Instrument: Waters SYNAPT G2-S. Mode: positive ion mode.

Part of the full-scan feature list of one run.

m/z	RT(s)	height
284.235	396	2.3e2
148.083	396	1.9e2
118.058	396	1.8e2
154.984	396	1.3e2
101.943	397	1.2e2
90.971	397	1.1e2
293.109	399	2.8e2
246.859	399	1.3e2
201.883	400	3.2e2
302.079	400	2.0e2
109.963	400	1.9e2
114.084	400	1.6e2
199.146	401	4.5e2
177.122	401	2.6e2
245.133	401	2.5e2
219.049	401	2.1e2
204.113	401	1.7e2
173.043	401	1.6e2
112.961	401	1.2e2
163.034	404	2.9e2
136.924	404	1.9e2
184.880	404	1.8e2
92.959	404	1.7e2
125.100	404	9.8e1
139.957	404	9.4e1
236.163	405	1.2e2
284.239	406	2.3e2
138.965	406	2.1e2
135.984	406	1.7e2
133.080	406	1.3e2
251.122	407	2.9e2
161.009	407	2.0e2
175.107	407	1.4e2
112.949	408	3.7e2
307.863	408	2.3e2
124.948	408	1.6e2
140.060	408	1.5e2
209.977	409	2.7e2
236.936	409	2.2e2
281.099	409	1.8e2
